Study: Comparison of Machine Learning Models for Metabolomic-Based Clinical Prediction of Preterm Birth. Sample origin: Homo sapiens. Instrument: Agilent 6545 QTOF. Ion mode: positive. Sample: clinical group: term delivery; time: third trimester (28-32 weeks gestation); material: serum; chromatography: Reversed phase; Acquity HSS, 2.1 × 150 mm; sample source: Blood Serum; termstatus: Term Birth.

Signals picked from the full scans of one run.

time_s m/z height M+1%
689 321.239 2.5e3 21
689 487.338 9.5e2 30
689 505.349 6.9e2 -
689 99.969 6.3e2 -
689 489.354 5.8e2 -
689 186.981 7.6e2 -
689 435.271 6.5e2 -
690 561.397 1.1e3 -
690 853.583 7.9e2 44
690 628.909 6.4e2 -
690 325.213 2.3e3 22
690 431.276 5.9e2 -
690 524.370 1.1e3 32
691 303.231 1.5e3 24
691 517.370 1.0e3 -
691 473.343 8.4e2 -
692 531.370 8.3e2 -
692 595.380 6.6e2 -
692 233.190 3.4e3 18
692 628.407 9.8e2 -
693 533.849 8.2e2 43
693 625.929 8.1e2 -
694 438.287 9.1e2 -
694 429.318 8.8e2 33
694 369.427 1.3e3 -
696 512.503 2.3e3 32
697 606.394 1.1e3 59
697 604.418 6.3e2 -
698 511.334 1.7e3 55
698 315.229 5.7e2 -
698 603.916 8.9e2 -
698 509.357 6.6e2 -
700 508.856 1.2e3 -
702 416.274 6.1e2 -
702 105.953 7.2e2 -
704 584.381 9.6e2 67
705 297.240 3.6e3 15
705 581.903 8.9e2 32
706 341.266 9.9e2 -
706 486.843 9.8e2 -
706 199.170 8.3e2 -
706 332.279 7.3e2 -
706 111.117 6.1e2 -
708 489.321 1.1e3 -
709 496.830 5.8e2 -
711 103.955 1.4e3 -
711 496.329 9.6e2 -
712 123.092 1.5e3 -
714 559.890 7.7e2 -
714 562.368 7.5e2 66
715 279.231 9.2e2 -
715 487.342 7.6e2 -
715 347.195 5.7e2 -
715 335.151 2.4e3 20
715 329.244 6.6e2 -
716 466.534 1.3e3 -
716 473.286 5.9e2 -
717 146.981 2.5e3 -
717 464.830 6.7e2 41
719 311.255 1.9e3 15
719 564.606 1.0e3 41
720 350.304 5.8e2 -
720 541.537 8.1e2 -
720 305.246 7.3e2 -
721 355.281 9.9e2 -
721 531.364 1.3e3 -
721 511.336 1.2e3 26
721 489.354 3.7e3 29
721 540.534 2.9e3 -
721 509.380 2.1e3 27
721 327.228 1.6e3 26
721 463.338 1.1e3 36
721 751.459 9.8e2 49
721 555.363 6.3e2 -
722 460.362 2.5e3 27
722 432.331 1.3e3 35
722 326.162 8.9e2 -
722 415.304 8.5e2 -
722 527.256 7.7e2 -
722 513.353 7.1e2 -
722 619.437 6.5e2 -
722 140.068 6.2e2 -
722 158.964 1.5e3 -
722 90.976 1.4e3 -
722 491.369 9.0e2 28
722 421.110 7.2e2 -
722 557.379 5.8e2 -
722 226.952 2.1e3 -
722 487.339 1.1e3 33
722 485.320 7.0e2 -
722 570.456 6.9e2 -
722 535.396 6.1e2 -
722 477.354 5.8e2 -
723 533.380 1.6e3 27
723 575.411 8.3e2 35
723 313.213 1.0e3 -
723 507.364 9.0e2 -
723 461.323 8.6e2 39
723 537.339 1.4e3 34
723 795.485 1.0e3 50
724 485.111 1.4e3 32
724 531.381 1.1e3 44
725 475.338 1.0e3 33
725 526.430 6.8e2 -
726 487.358 9.3e2 28
728 443.333 1.0e3 -
728 399.307 7.3e2 -
729 124.087 1.1e3 -
730 111.020 5.9e2 -
731 134.118 1.1e3 -
731 118.123 3.7e3 -
732 100.112 1.1e3 -
732 329.246 1.6e3 26
733 441.202 1.2e3 -
734 509.380 1.2e3 26
734 373.211 2.3e3 23
734 333.276 1.3e3 -
734 336.250 9.3e2 32
735 515.368 7.0e2 -
735 311.150 1.8e3 -
735 354.173 1.5e3 30
735 313.147 6.1e2 -
736 481.349 5.6e2 -
736 535.396 1.2e3 41
736 379.138 7.2e2 -
736 352.177 4.3e3 20
738 525.350 6.9e2 54
739 520.580 8.1e2 36
739 832.576 8.6e2 58
740 809.501 3.6e3 39
741 365.160 6.6e2 -
741 305.247 2.4e3 22
741 349.211 1.3e3 30
741 429.154 9.6e2 -
741 140.069 7.8e2 -
741 417.198 6.4e2 -
742 508.581 7.2e2 43
743 274.274 8.6e2 -
744 535.396 1.9e3 37
744 737.443 6.6e2 47
745 140.995 1.2e3 -
745 114.956 6.0e2 -
745 381.203 1.3e3 -
745 85.941 5.8e2 -
745 383.200 5.8e2 -
745 143.959 3.5e3 -
745 100.956 1.2e3 -
745 145.955 1.0e3 -
746 98.962 3.2e3 -
746 186.981 2.4e3 -
746 139.987 1.2e3 -
746 682.362 3.7e3 31
746 99.969 1.5e3 -
746 126.967 7.6e2 -
746 115.964 7.3e2 -
748 659.287 3.4e3 28
748 727.273 1.1e3 30
748 451.302 8.8e2 -
748 340.165 8.6e2 -
748 568.565 7.7e2 -
748 376.318 6.0e2 -
748 437.192 8.9e2 -
748 581.376 7.3e2 -
749 507.364 1.5e3 -
749 533.379 9.1e2 -
749 393.197 8.2e2 -
749 559.395 2.7e3 28
749 513.354 2.5e3 28
749 485.322 2.2e3 27
749 226.952 1.4e3 -
749 140.068 1.4e3 -
749 303.154 1.4e3 -
749 90.976 1.3e3 -
749 491.369 1.2e3 33
749 281.247 8.9e2 -
749 325.210 8.0e2 -
749 633.468 7.6e2 -
749 343.221 7.0e2 -
749 529.347 6.7e2 -
749 507.303 6.2e2 -
749 557.379 3.9e3 28
749 338.170 2.1e3 -
749 461.323 1.6e3 27
749 515.369 1.2e3 28
749 475.338 1.0e3 -
749 707.375 9.0e2 40
749 353.266 7.5e2 -
749 579.360 7.4e2 -
749 517.384 7.2e2 -
749 425.136 7.2e2 -
750 561.411 2.3e3 35
750 541.384 7.8e2 -
750 266.173 7.3e2 -
750 583.393 6.9e2 -
750 339.162 4.1e3 -
750 531.363 2.6e3 23
750 511.336 1.6e3 32
750 539.368 6.2e2 -
750 487.338 3.6e3 24
750 553.344 7.4e2 -
751 635.484 1.2e3 36
751 341.159 8.2e2 -
752 453.347 1.0e3 -
752 381.203 7.4e2 -
753 405.154 1.1e3 -
754 477.354 1.3e3 -
754 510.414 6.0e2 -
755 115.964 7.1e2 -
756 186.981 2.1e3 -
756 99.969 1.5e3 -
756 126.967 7.5e2 -
756 139.987 1.1e3 -
757 143.959 3.0e3 -
757 535.396 1.6e3 39
757 85.941 6.9e2 -
757 548.611 7.5e2 -
758 145.955 1.1e3 -
758 350.212 1.0e3 -
758 100.957 1.0e3 -
758 243.884 8.6e2 -
759 98.962 2.6e3 -
760 105.953 5.8e2 -
760 140.995 1.1e3 -
760 284.910 7.4e2 -
760 114.956 6.1e2 -
761 536.611 6.2e2 -
763 487.338 8.8e2 -
764 363.182 3.8e3 20
764 561.411 1.3e3 40
768 146.981 1.8e3 -
768 103.955 1.3e3 -
773 469.388 3.3e3 27
773 514.446 2.1e3 28
774 521.419 1.3e3 33
775 431.384 8.2e2 -
776 584.487 1.2e3 31
777 408.308 2.5e3 20
777 535.333 7.4e2 -
777 513.352 4.1e3 21
777 537.412 3.2e3 28
777 605.375 1.0e3 -
777 437.192 8.2e2 -
777 266.172 7.3e2 -
777 613.442 6.5e2 -
777 635.484 5.6e2 -
778 226.952 2.9e3 -
778 559.395 1.9e3 30
778 541.385 1.3e3 36
778 140.068 8.6e2 -
778 543.400 7.6e2 -
778 633.469 7.6e2 -
778 489.354 2.8e3 27
778 158.964 1.8e3 -
778 511.336 9.8e2 31
778 537.351 8.7e2 40
778 675.378 7.2e2 -
778 535.396 5.7e2 -
778 493.325 1.2e3 -
778 579.401 6.9e2 -
778 281.247 6.3e2 -
779 515.369 2.5e3 29
779 586.503 1.8e3 31
779 90.976 1.6e3 -
779 539.368 8.2e2 -
779 107.966 6.1e2 -
781 397.215 1.2e3 -
781 395.219 3.6e3 -
783 396.223 6.5e2 -
784 143.959 1.5e3 -
784 184.986 3.1e3 -
784 144.982 3.0e3 -
784 98.962 1.3e3 -
784 140.995 7.2e2 -
784 99.969 7.1e2 -
784 146.981 1.5e3 -
784 186.981 1.3e3 -
784 514.446 1.2e3 42
785 469.388 6.1e2 -
785 406.328 2.1e3 23
786 216.923 6.3e2 -
786 489.354 1.3e3 28
786 457.325 5.9e2 -
787 617.473 1.4e3 34
787 615.458 1.4e3 42
787 90.976 1.0e3 -
787 140.068 8.3e2 -
787 639.455 6.1e2 -
787 535.396 4.2e3 26
787 589.443 2.0e3 30
787 557.378 1.7e3 28
787 493.325 6.2e2 -
787 611.425 6.1e2 -
787 515.368 6.0e2 -
787 541.384 5.6e2 -
787 463.375 1.0e3 33
787 517.385 9.2e2 35
787 535.333 8.9e2 34
787 243.941 5.6e2 -
788 607.391 3.1e3 25
788 558.472 8.0e2 -
788 425.359 6.8e2 -
789 339.182 1.3e3 -
791 407.169 7.6e2 -
792 460.268 6.4e2 -
823 365.135 1.0e3 -
827 124.087 9.5e2 -
828 494.565 5.8e2 -
830 286.906 5.9e2 -
831 146.981 2.0e3 -
840 243.884 1.9e3 -
840 522.596 1.3e3 -
844 640.549 1.1e3 42
844 617.474 4.3e3 32
845 542.477 2.0e3 34
845 541.382 7.2e2 -
845 450.211 5.6e2 -
845 341.198 7.1e2 -
845 382.224 7.4e2 -
857 118.123 3.3e3 -
861 105.953 6.0e2 -
864 413.266 1.9e3 25
864 436.341 6.8e2 -
864 224.164 5.9e2 -
866 103.956 1.4e3 -
869 393.296 1.3e3 -
870 144.982 4.2e3 -
872 629.233 9.5e2 -
873 584.261 1.2e3 -
873 607.251 5.8e2 -
873 284.115 9.1e2 -
874 299.139 1.0e3 -
875 641.189 5.6e2 -
881 338.341 1.5e3 -
883 142.991 1.6e3 -
883 187.983 7.6e2 -
883 494.810 6.2e2 -
883 117.959 1.1e3 -
883 87.936 9.7e2 -
883 135.926 8.8e2 -
883 57.934 5.6e2 -
884 126.967 2.7e3 -
884 141.983 1.5e3 -
884 91.009 1.3e3 -
884 133.930 1.1e3 -
884 138.980 6.8e2 -
884 92.006 6.0e2 -
884 185.989 1.2e3 -
885 115.964 2.5e3 -
885 85.941 2.3e3 -
885 160.949 1.2e3 -
885 285.912 6.9e2 -
885 102.954 6.5e2 -
885 75.945 6.1e2 -
885 100.957 4.4e3 -
885 201.976 4.3e3 -
885 70.991 2.5e3 -
885 101.964 1.8e3 -
885 124.964 1.3e3 -
885 140.995 4.4e3 -
885 139.988 4.2e3 -
885 188.979 1.1e3 -
885 128.963 9.2e2 -
885 174.957 9.1e2 -
886 114.956 2.7e3 -
886 203.972 1.7e3 -
886 84.946 1.3e3 -
886 116.952 1.1e3 -
886 92.503 8.8e2 -
886 252.973 6.1e2 -
886 286.906 1.5e3 -
886 111.020 8.2e2 -
886 78.999 6.9e2 -
886 125.972 5.7e2 -
887 113.947 7.6e2 -
889 317.268 1.9e3 24
889 281.247 3.6e3 19
889 299.258 1.0e3 -
893 597.507 8.2e2 -
895 614.534 1.5e3 -
896 653.427 2.6e3 36
903 441.297 5.9e2 -
